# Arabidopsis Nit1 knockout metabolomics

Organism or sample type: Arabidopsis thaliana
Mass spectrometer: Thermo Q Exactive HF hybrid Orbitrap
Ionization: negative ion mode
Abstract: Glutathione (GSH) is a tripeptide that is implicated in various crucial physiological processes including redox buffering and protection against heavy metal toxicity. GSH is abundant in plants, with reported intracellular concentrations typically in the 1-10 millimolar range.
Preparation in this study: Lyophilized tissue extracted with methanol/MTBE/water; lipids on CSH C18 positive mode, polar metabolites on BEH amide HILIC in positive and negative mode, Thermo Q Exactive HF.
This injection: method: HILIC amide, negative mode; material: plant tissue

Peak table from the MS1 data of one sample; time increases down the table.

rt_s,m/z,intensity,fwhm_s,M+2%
82,329.0783,1.0e6,1,-
82,154.9977,6.5e5,2,-
82,220.0612,6.2e5,2,-
82,89.0232,5.8e5,2,-
82,203.0193,5.7e5,2,-
82,112.9981,3.3e5,1,-
82,84.0078,2.8e5,2,-
82,480.1153,3.3e6,2,-
82,99.0075,3.1e6,2,-
82,129.0182,2.1e6,2,-
82,365.0547,1.9e6,2,-
82,505.1107,1.8e6,2,-
82,286.0723,1.7e6,2,-
82,216.0663,1.7e6,2,-
82,147.0475,1.7e6,2,-
82,392.0739,1.5e6,2,-
82,87.0075,1.3e6,2,-
82,111.0076,1.3e6,2,-
82,200.0712,1.2e6,2,-
82,325.0788,9.9e5,2,-
82,142.9976,9.6e5,2,-
82,204.0661,9.6e5,2,-
82,231.0145,9.4e5,2,-
82,139.0027,8.6e5,2,-
82,449.1356,8.4e5,2,-
82,320.0778,7.8e5,2,-
82,71.0125,7.7e5,2,-
82,87.5218,7.3e5,2,-
82,389.1250,7.3e5,1,-
82,260.0931,7.1e5,2,-
82,112.9868,6.9e5,2,-
82,142.0651,6.3e5,2,-
82,188.0710,5.5e5,2,-
82,127.0026,5.1e5,2,-
82,61.0150,4.8e5,1,-
82,87.5235,4.0e5,2,-
82,246.0255,3.9e5,1,-
82,174.0553,3.8e5,2,-
82,83.0125,3.8e5,2,-
82,191.0191,3.8e5,4,-
82,202.0505,3.7e5,2,-
82,76.0203,3.5e5,2,-
82,141.0184,3.5e5,2,-
82,276.0880,3.2e5,2,-
82,419.1356,3.0e5,2,-
82,185.0085,2.9e5,3,-
82,256.0616,2.7e5,2,-
82,302.0672,2.6e5,2,-
83,95.0238,9.0e5,2,-
83,146.0601,8.0e5,1,-
83,429.1040,6.6e5,2,-
83,172.0972,5.5e5,2,-
83,418.0759,5.2e5,2,-
83,363.0658,4.0e5,2,-
83,447.1417,2.8e5,2,-
83,61.9862,2.8e5,2,-
83,281.1397,2.6e5,1,-
83,324.0478,2.4e5,2,-
83,367.0671,2.9e6,2,-
83,397.0892,2.4e6,2,-
83,381.1024,2.4e6,2,20
83,245.0303,2.2e6,3,-
83,132.8668,6.3e5,2,-
83,187.8604,3.4e5,2,-
83,281.0071,3.2e5,4,-
83,307.0463,2.9e5,2,-
83,349.0568,2.5e5,2,-
83,451.0289,3.0e6,2,30
83,403.0441,2.9e6,2,27
83,128.9818,1.3e6,5,-
83,308.0262,8.2e5,2,-
83,190.9279,5.2e5,34,-
83,116.0498,3.9e5,2,-
83,259.0462,3.1e5,2,-
83,426.0507,2.8e5,1,-
84,745.5037,7.3e5,4,-
84,146.9376,4.6e5,16,-
84,65.6862,4.3e5,2,-
84,654.1689,4.2e5,2,-
84,747.5191,3.1e5,3,-
84,187.0507,2.3e5,2,-
84,741.4731,2.4e6,6,-
84,743.4881,1.2e6,7,-
84,749.5354,3.0e5,4,-
85,129.0182,1.8e6,2,-
85,418.0995,1.2e6,3,4
85,295.0824,9.9e5,3,-
85,401.1092,8.2e5,3,4
85,355.1038,4.7e5,4,-
85,439.0651,4.3e5,4,30
85,251.0925,3.1e5,3,-
86,391.0805,6.8e5,4,-
86,383.0736,6.7e5,3,-
86,366.0832,3.6e5,3,-
86,352.0862,3.5e5,3,-
86,61.9870,2.9e6,2,-
86,231.0145,1.9e6,3,1
86,203.0193,9.7e5,3,-
86,98.0235,9.6e5,3,-
86,356.0546,4.1e5,3,27
87,165.0219,4.3e5,3,-
87,266.9915,2.4e5,3,-
87,142.9976,2.2e6,4,1
87,173.0084,1.9e6,4,2
87,112.9868,3.7e5,4,-
87,340.1186,2.5e5,3,-
88,239.0309,1.3e6,3,-
88,277.1229,6.3e5,3,-
88,219.0772,4.6e5,3,-
88,216.0147,4.1e5,13,-
88,313.0999,3.3e5,3,-
88,251.9917,3.0e5,3,-
88,231.9315,8.0e5,16,-
88,116.9274,7.5e5,12,-
88,398.0918,7.0e5,4,4
88,302.0269,3.1e5,3,-
88,361.0846,3.0e5,3,35
88,434.0686,2.8e5,4,44
89,101.9326,3.1e5,12,8
89,187.9412,2.5e5,12,-
89,61.9870,2.7e6,5,-
89,144.9225,7.8e5,6,-
89,115.9196,6.8e5,12,-
89,236.0047,4.0e5,8,-
90,100.9324,2.7e6,12,-
90,117.0546,1.5e6,4,-
90,155.0341,9.3e5,2,-
90,256.9894,6.6e5,3,37
90,208.9855,6.2e5,8,28
90,160.8411,4.0e5,12,-
90,257.8193,3.0e5,11,-
90,255.8223,2.8e5,12,-
90,162.8382,3.6e5,12,-
90,111.0440,3.4e5,3,-
90,138.0550,3.3e5,4,-
91,134.8936,2.9e5,5,-
91,128.0342,1.9e6,10,-
91,178.0359,1.6e6,3,7
91,165.0185,9.8e5,5,-
91,157.0497,7.1e5,7,-
91,220.0612,2.3e5,11,-
92,137.0234,1.8e6,2,-
92,205.0359,1.2e6,5,2
92,97.0647,2.1e5,3,-
93,84.9499,2.1e6,5,-
93,144.0445,1.1e6,3,-
93,173.0812,5.6e5,6,-
93,99.0439,3.7e5,2,-
93,143.0340,2.5e5,3,-
93,134.8936,2.2e5,5,-
94,137.0234,2.8e6,2,-
94,191.0014,1.6e6,3,5
94,115.0389,9.6e5,15,-
94,173.0196,6.0e5,3,-
94,117.0182,2.6e5,27,-
94,145.0496,3.4e6,2,-
95,71.0125,1.6e6,17,-
96,127.0026,5.5e5,3,-
96,61.9870,2.8e6,3,-
96,305.0703,3.2e5,5,-
96,72.9918,3.2e6,3,-
96,128.0342,2.1e6,16,-
96,100.0028,2.0e6,3,-
96,425.1030,1.7e6,5,2
96,197.8074,1.2e6,10,48
96,195.8104,9.4e5,10,-
96,186.1129,7.4e5,8,-
96,415.0741,6.2e5,3,26
96,169.0399,5.3e5,4,-
96,101.0232,5.2e5,23,-
96,172.0244,5.0e5,3,-
96,256.9707,3.9e5,15,-
96,255.9867,3.7e5,3,-
96,185.0172,3.0e5,4,-
96,442.0930,2.5e5,4,-
96,235.0207,2.5e5,4,-
96,451.0290,2.4e5,12,34
96,345.0578,2.3e5,2,-
97,61.9870,2.7e6,3,-
97,463.0590,9.2e5,4,34
97,127.0026,5.4e5,2,-
98,184.0609,5.7e5,4,-
98,133.0132,3.3e5,3,-
99,283.9817,1.2e6,10,32
99,340.0595,4.8e5,6,34
99,89.0232,3.6e5,32,-
99,388.0445,1.3e6,4,27
99,350.0885,7.5e5,4,-
99,188.8969,6.6e5,9,-
99,244.0615,5.1e5,4,-
99,190.8940,4.4e5,8,-
99,304.0829,4.2e5,4,-
99,123.9009,3.8e5,2,-
99,367.0786,3.3e5,4,-
99,169.8332,2.5e5,3,-
100,136.8619,1.6e6,3,-
100,232.7637,9.9e5,2,-
100,155.8732,7.6e5,3,-
100,98.9056,7.6e5,2,-
100,234.7613,7.0e5,2,-
